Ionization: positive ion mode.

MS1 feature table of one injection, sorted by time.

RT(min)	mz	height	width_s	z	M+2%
0.43	118.945	1.8e1	11	-	-
0.44	139.024	6.1e0	5	-	-
0.45	128.951	3.9e1	9	-	-
0.45	117.935	3.0e1	7	-	-
0.46	130.969	3.6e1	10	-	-
0.47	154.964	8.1e0	4	-	-
0.47	102.018	1.0e1	5	-	-
0.48	113.964	5.2e1	13	-	-
0.49	130.003	7.1e0	3	-	-
0.53	111.026	6.1e0	2	-	-
0.56	102.087	8.4e0	6	-	-
0.57	128.952	4.3e1	10	-	-
0.57	158.005	1.7e1	3	-	-
0.57	118.946	1.4e1	5	-	-
0.57	223.065	6.1e0	5	-	-
0.60	130.004	6.1e0	6	-	-
0.61	102.092	8.1e0	2	-	-
0.63	117.936	2.1e1	10	-	-
0.64	128.953	3.3e1	3	-	-
0.64	195.921	1.1e1	5	-	-
0.65	113.966	4.9e1	3	-	-
0.65	186.958	2.4e1	6	-	-
0.67	139.963	1.3e1	5	-	-
0.68	146.164	3.3e1	5	-	-
0.70	672.827	3.6e1	3	-	-
0.70	132.999	2.5e1	4	-	-
0.70	232.925	2.2e1	3	-	-
0.70	130.018	2.1e1	3	-	-
0.70	226.989	2.0e1	3	-	-
0.70	106.997	7.1e0	5	-	-
0.71	129.034	5.2e1	4	-	-
0.71	244.871	5.2e1	3	-	-
0.71	256.944	3.2e1	3	-	-
0.71	269.947	2.8e1	3	-	-
0.71	524.908	2.5e1	2	-	-
0.71	116.987	2.4e1	4	-	-
0.71	124.040	6.1e0	3	-	-
0.72	100.025	4.7e1	4	-	-
0.72	117.947	3.9e1	3	-	-
0.72	215.917	3.6e1	4	-	-
0.73	105.962	1.3e1	3	-	-
0.73	170.067	1.0e1	4	-	-
0.77	1073.503	5.2e1	3	-	-
0.77	762.656	5.0e1	2	-	-
0.77	426.823	4.9e1	3	-	-
0.77	1249.404	4.8e1	3	-	-
0.77	947.546	4.8e1	3	-	-
0.77	846.612	4.6e1	3	-	-
0.78	1117.469	4.9e1	3	-	-
0.78	1160.455	4.7e1	4	-	-
0.78	1268.413	3.9e1	5	-	-
0.78	1377.355	3.6e1	2	-	-
0.79	1286.376	5.3e1	3	-	-
0.79	955.539	5.0e1	3	-	-
0.79	1274.397	4.4e1	4	-	-
0.79	1386.334	4.8e1	3	-	-
0.79	1175.433	4.5e1	3	-	-
0.79	1390.326	4.4e1	3	-	-
0.85	120.065	4.9e1	3	-	-
0.85	261.039	2.5e1	3	-	-
0.87	203.051	3.3e1	3	-	-
0.87	118.087	3.0e1	3	-	-
0.90	166.912	1.0e1	2	-	-
0.90	128.950	6.4e0	3	-	-
0.93	133.056	2.0e1	3	-	-
0.94	1189.402	4.6e1	2	-	-
0.94	115.038	4.3e1	4	-	-
0.94	133.062	2.7e1	4	-	-
0.94	120.068	1.9e1	5	-	-
0.94	1739.513	1.6e1	3	-	-
0.95	1054.301	5.1e1	4	-	-
0.95	546.143	3.1e1	4	-	-
0.96	883.748	5.3e1	3	-	-
0.96	136.062	4.7e1	2	-	-
0.96	448.163	4.7e1	6	-	-
0.96	514.117	3.8e1	2	-	-
0.96	1751.528	2.7e1	4	-	-
0.96	559.071	1.7e1	2	-	-
0.96	1409.430	2.7e1	3	-	-
0.97	174.077	4.8e1	3	-	-
0.97	577.102	4.4e1	6	-	-
0.97	775.130	2.7e1	5	-	-
0.98	836.122	5.3e1	5	-	-
0.98	134.046	4.0e1	6	-	-
0.98	1543.348	3.5e1	3	-	-
0.98	777.123	3.3e1	5	-	-
0.98	475.181	1.4e1	4	-	-
0.99	797.130	3.4e1	4	-	-
0.99	1216.173	2.0e1	3	-	-
0.99	674.066	1.3e1	3	-	-
0.99	102.055	1.3e1	6	-	-
0.99	116.040	1.0e1	3	-	-
1.00	859.115	5.3e1	3	-	-
1.00	776.102	4.8e1	5	-	-
1.00	874.091	2.7e1	5	-	-
1.00	433.021	2.4e1	8	-	-
1.00	157.015	1.9e1	3	-	-
1.00	159.047	6.1e0	4	-	-
1.01	261.031	3.3e1	6	-	-
1.01	741.144	1.4e1	3	-	-
1.01	324.976	9.1e0	4	-	-
1.01	384.083	4.9e1	4	-	-
1.01	109.029	1.2e1	3	-	-
1.02	495.014	4.4e1	9	-	-
1.02	501.020	1.3e1	3	-	-
1.02	111.028	6.1e0	4	-	-
1.03	531.059	3.7e1	7	-	-
1.03	116.070	6.1e0	4	-	-
1.05	494.009	2.6e1	6	-	-
1.07	247.038	2.4e1	6	-	-
1.07	174.892	9.1e0	4	-	-
1.07	102.052	7.8e0	2	-	-
1.07	369.910	7.1e0	6	-	-
1.08	324.006	1.6e1	4	-	-
1.08	189.038	1.1e1	4	-	-
1.08	102.091	7.1e0	4	-	-
1.09	130.963	1.4e1	4	-	-
1.09	189.954	8.5e0	5	-	-
1.10	138.051	1.2e1	4	-	-
1.10	145.050	1.2e1	4	-	-
1.11	322.961	3.4e1	6	-	-
1.11	531.065	2.9e1	4	-	-
1.11	157.014	2.6e1	12	-	-
1.12	136.057	6.1e0	3	-	-
1.12	321.961	3.2e1	4	-	-
1.12	361.992	3.1e1	4	-	-
1.12	393.980	1.3e1	4	-	-
1.12	111.043	1.0e1	5	-	-
1.13	318.000	9.1e0	5	-	-
1.13	486.016	6.2e0	4	-	-
1.14	139.038	3.1e1	4	-	-
1.14	115.037	1.3e1	7	-	-
1.15	325.040	2.9e1	5	-	-
1.15	261.043	1.5e1	5	-	-
1.15	460.207	8.1e0	5	-	-
1.15	161.091	6.9e0	2	-	-
1.16	365.008	8.1e0	5	-	-
1.18	276.119	3.4e1	4	-	-
1.18	145.044	1.0e1	6	-	-
1.18	172.973	5.1e0	3	-	-
1.21	265.012	1.3e1	6	-	-
1.21	186.954	8.5e0	4	-	-
1.22	127.036	2.4e1	15	-	-
1.23	102.017	5.1e0	2	-	-
1.25	260.962	1.0e1	4	-	-
1.26	275.988	4.6e1	7	-	-
1.26	152.055	3.6e1	4	-	-
1.26	128.951	2.9e1	3	-	-
1.26	158.964	2.8e1	9	-	-
1.26	134.046	8.1e0	5	-	-
1.26	163.056	8.1e0	4	-	-
1.26	106.051	5.1e0	5	-	-
1.27	396.037	3.7e1	8	-	-
1.27	155.012	6.9e0	4	-	-
1.27	116.067	5.8e0	4	-	-
1.28	460.196	3.2e1	3	-	-
1.29	230.995	7.1e0	5	-	-
1.29	173.967	6.1e0	4	-	-
1.30	147.082	2.0e1	8	-	-
1.30	356.147	1.4e1	3	-	-
1.30	115.041	1.4e1	14	-	-
1.30	101.024	1.2e1	3	-	-
1.31	136.062	4.8e1	3	-	-
1.31	217.131	4.8e1	3	-	-
1.32	365.101	2.0e1	5	-	-
1.33	113.965	3.1e1	12	-	-
1.34	124.040	1.7e1	5	-	-
1.34	102.091	7.8e0	5	-	-
1.35	150.056	1.2e1	2	-	-
1.35	117.933	8.2e0	4	-	-
1.36	113.963	3.4e1	5	-	-
1.36	128.953	2.5e1	10	-	-
1.36	148.061	2.0e1	6	-	-
1.38	143.035	1.1e1	4	-	-
1.38	111.027	7.1e0	2	-	-
1.39	104.110	2.2e1	6	-	-
1.40	102.053	6.1e0	6	-	-
1.40	169.010	2.6e1	5	-	-
1.41	269.971	2.0e1	5	-	-
1.41	322.074	1.2e1	3	-	-
1.41	112.957	6.1e0	5	-	-
1.43	104.054	2.5e1	4	-	-
1.43	277.036	1.9e1	3	-	-
1.43	283.952	1.1e1	5	-	-
1.43	406.982	1.1e1	3	-	-
1.43	286.979	8.1e0	4	-	-
1.43	152.051	6.3e0	6	-	-
1.44	145.925	9.1e0	3	-	-
1.45	104.105	1.4e1	4	-	-
1.45	186.964	1.3e1	3	-	-
1.46	148.061	1.7e1	6	-	-
1.46	115.036	1.1e1	5	-	-
1.46	118.082	6.1e0	2	-	-
1.47	113.022	3.0e1	5	-	-
1.48	143.032	4.5e1	3	-	-
1.48	125.027	3.9e1	3	-	-
1.48	141.019	3.7e1	3	-	-
1.48	228.048	2.1e1	4	-	-
1.48	137.047	9.1e0	4	-	-
1.49	405.982	4.3e1	2	-	-
1.49	113.024	4.2e1	5	-	-
1.49	322.589	1.8e1	5	-	-
1.50	643.164	8.1e0	4	-	-
1.51	322.083	4.8e1	4	-	-
1.51	263.960	2.8e1	3	-	-
1.51	452.981	2.1e1	3	-	-
1.51	175.115	8.1e0	3	-	-
1.51	392.981	6.1e0	4	-	-
1.51	147.035	2.4e1	5	-	-
1.51	440.974	2.3e1	4	-	-
1.51	291.956	1.8e1	4	-	-
1.52	229.156	3.4e1	4	-	-
1.54	348.078	2.1e1	6	-	-
1.54	346.122	1.6e1	4	-	-
1.57	102.093	1.1e1	7	-	-
1.57	142.956	6.1e0	5	-	-
1.58	158.962	4.5e1	18	-	-
1.58	113.966	3.8e1	9	-	-
1.58	256.131	1.6e1	2	-	-
1.59	102.013	1.2e1	3	-	-
1.59	104.108	1.1e1	6	-	-
1.60	381.080	2.1e1	3	-	-
1.60	143.956	1.4e1	7	-	-
1.60	111.028	9.1e0	4	-	-
1.60	131.057	8.0e0	4	-	-
1.60	115.038	5.4e0	5	-	-
1.61	170.084	1.5e1	6	-	-
1.61	115.962	6.1e0	2	-	-
1.62	208.950	6.1e0	5	-	-
1.62	127.039	6.1e0	2	-	-
1.63	365.091	8.1e0	5	-	-
1.64	130.967	2.9e1	14	-	-
1.64	101.972	5.1e0	4	-	-
1.65	114.973	1.1e1	6	-	-
1.65	135.950	8.1e0	7	-	-
1.67	112.957	1.0e1	5	-	-
1.68	117.937	1.8e1	9	-	-
1.69	142.960	1.0e1	4	-	-
1.70	182.077	1.4e1	4	-	-
1.70	114.968	1.3e1	5	-	-
1.70	385.080	1.0e1	4	-	-
1.71	118.947	7.1e0	3	-	-
1.71	128.025	6.1e0	3	-	-
1.72	305.962	7.1e0	4	-	-
1.72	130.008	5.7e0	5	-	-
1.73	107.951	7.1e0	6	-	-
1.74	643.164	1.7e1	4	-	-
1.74	143.039	8.1e0	4	-	-
1.75	135.949	1.1e1	5	-	-
1.75	106.991	6.8e0	5	-	-
1.75	148.054	6.2e0	4	-	-
1.75	112.965	6.1e0	3	-	-
1.76	275.995	1.2e1	4	-	-
1.76	158.003	1.2e1	7	-	-
1.76	102.012	7.8e0	4	-	-
1.77	102.094	1.0e1	3	-	-
1.77	172.061	7.1e0	6	-	-
1.81	104.106	7.8e0	4	-	-
1.81	101.963	6.1e0	5	-	-
1.82	323.083	3.1e1	4	1	-
1.82	313.565	1.4e1	2	-	-
1.82	697.059	6.1e0	3	-	-
1.83	514.119	2.9e1	4	-	-
1.83	102.008	8.1e0	4	-	-
1.85	186.956	2.1e1	8	-	-
1.85	115.967	9.1e0	11	-	-
1.86	229.154	4.0e1	4	-	-
1.86	128.952	3.6e1	15	-	-
1.86	112.957	7.2e0	10	-	-
1.89	123.044	5.4e1	3	-	-
1.89	113.965	4.1e1	6	-	-
1.89	538.128	4.1e1	4	-	-
1.89	298.563	3.5e1	3	2	-
1.89	119.051	3.1e1	4	-	-
1.89	161.004	5.1e0	4	-	-
1.90	290.974	3.4e1	3	-	-
1.90	217.954	3.3e1	4	-	-
1.91	102.019	1.0e1	3	-	-
1.92	241.156	1.7e1	5	-	-
1.93	170.046	4.6e1	3	-	-
1.93	189.124	2.0e1	3	-	-
1.93	322.078	1.5e1	6	-	-
1.94	142.049	2.2e1	3	-	-
1.94	111.024	1.0e1	12	-	-
1.97	130.002	1.0e1	6	-	-
1.97	449.199	5.1e0	4	-	-
1.98	462.247	1.8e1	3	-	-
1.99	186.963	1.7e1	3	-	-
1.99	102.011	9.6e0	6	-	-
2.00	219.138	1.9e1	2	-	-
2.01	130.966	4.3e1	10	-	-
2.02	128.950	3.6e1	11	-	-
2.02	264.103	5.1e0	2	-	-
2.03	308.095	1.1e1	4	-	-
2.04	159.967	1.0e1	4	-	-
2.05	258.136	1.1e1	3	-	-
2.05	285.115	5.1e0	6	-	-
2.05	284.099	3.9e1	3	-	-
2.06	186.959	1.7e1	5	-	-
2.06	484.106	5.1e0	4	-	-
2.08	159.955	6.1e0	5	-	-
2.09	117.936	1.2e1	2	-	-
2.09	139.971	8.1e0	5	-	-
2.10	115.963	9.1e0	5	-	-
2.10	241.886	7.1e0	5	-	-
2.11	241.153	1.3e1	6	-	-
2.11	113.964	5.3e1	13	-	-
2.11	115.968	9.1e0	5	-	-
2.11	322.082	9.1e0	5	-	-
2.12	130.969	4.2e1	3	-	-
2.12	112.955	8.1e0	5	-	-
2.16	111.022	1.5e1	8	-	-
2.16	117.929	6.1e0	4	-	-
2.17	385.021	9.1e0	2	-	-
2.17	142.971	7.1e0	4	-	-
2.17	184.968	6.1e0	5	-	-
2.18	128.954	4.6e1	7	-	-
2.18	130.966	3.8e1	4	-	-
2.22	166.088	5.1e0	6	-	-
2.25	322.081	7.5e0	4	-	-
2.27	145.929	1.7e1	5	-	-
2.27	151.100	1.0e1	4	-	-
2.27	143.957	9.1e0	4	-	-
2.29	130.965	4.4e1	2	-	-
2.29	111.986	1.0e1	3	-	-
2.29	121.028	5.2e0	4	-	-
2.30	156.967	6.1e0	3	-	-
2.31	128.950	3.9e1	11	-	-
2.31	143.039	7.1e0	6	-	-
2.32	142.966	1.1e1	4	-	-
2.33	102.090	1.1e1	4	-	-
2.34	130.007	1.3e1	10	-	-
2.35	139.028	1.0e1	9	-	-
2.36	117.960	6.9e0	3	-	-
2.37	112.019	1.0e1	4	-	-
2.37	322.079	5.6e0	5	-	-
2.38	111.022	2.0e1	9	-	-
2.38	258.884	6.1e0	3	-	-
2.39	154.998	1.2e1	4	-	-
2.39	114.969	1.1e1	4	-	-
2.39	100.509	9.9e0	5	-	-
2.40	159.966	9.1e0	4	-	-
2.41	130.048	6.1e0	5	-	-
2.43	128.953	4.0e1	4	-	-
2.43	106.993	5.1e0	7	-	-
2.44	121.087	9.1e0	3	-	-
2.44	112.959	8.1e0	8	-	-
2.44	149.949	6.1e0	3	-	-
2.46	143.957	1.1e1	8	-	-
2.46	102.015	1.0e1	4	-	-
2.46	115.965	9.1e0	4	-	-
2.46	275.894	8.1e0	3	-	-
2.49	111.982	1.6e1	3	-	-
2.49	130.009	1.0e1	6	-	-
2.49	102.089	8.1e0	8	-	-
2.49	139.964	8.1e0	5	-	-
2.50	102.095	1.2e1	7	-	-
2.52	159.970	9.1e0	5	-	-
2.55	149.061	2.5e1	4	-	-
2.55	117.959	6.1e0	7	-	-
2.56	128.951	3.8e1	4	-	-
2.60	112.955	1.5e1	6	-	-
2.60	115.966	1.3e1	2	-	-
2.60	117.935	8.3e0	3	-	-
2.61	434.161	2.7e1	4	-	-
2.61	102.013	1.6e1	7	-	-
2.61	114.971	1.4e1	4	-	-
2.61	137.059	1.2e1	3	-	-
2.62	338.103	1.5e1	7	-	-
2.63	130.009	1.1e1	6	-	-
2.64	112.959	1.1e1	6	-	-
2.65	166.081	1.0e1	4	-	-
2.66	102.091	1.3e1	8	-	-
2.66	128.952	4.4e1	21	-	-
2.66	143.958	9.1e0	9	-	-
2.67	195.123	1.0e1	4	-	-
2.68	114.969	1.5e1	6	-	-
2.69	281.149	3.3e1	4	-	-
2.71	145.929	1.1e1	5	-	-
2.71	202.106	1.4e1	2	-	-
2.74	186.958	3.0e1	7	-	-
2.75	115.966	1.3e1	6	-	-
2.75	159.960	6.0e0	3	-	-
2.77	112.960	1.7e1	8	-	-
2.77	142.954	5.3e0	6	-	-
2.78	145.932	1.6e1	5	-	-
2.84	102.094	1.0e1	5	-	-
2.84	110.018	8.1e0	4	-	-
2.85	186.954	3.0e1	5	-	-
2.85	156.971	6.3e0	5	-	-
2.86	233.146	3.2e1	3	-	-
2.86	132.102	8.1e0	4	-	-
2.88	115.968	1.4e1	5	-	-
2.88	143.959	9.8e0	5	-	-
2.88	114.971	1.6e1	3	-	-
2.88	139.025	8.1e0	3	-	-
2.89	158.002	3.2e1	38	-	-
2.89	111.983	1.1e1	8	-	-
2.90	186.957	2.7e1	6	-	-
2.90	258.874	7.1e0	3	-	-
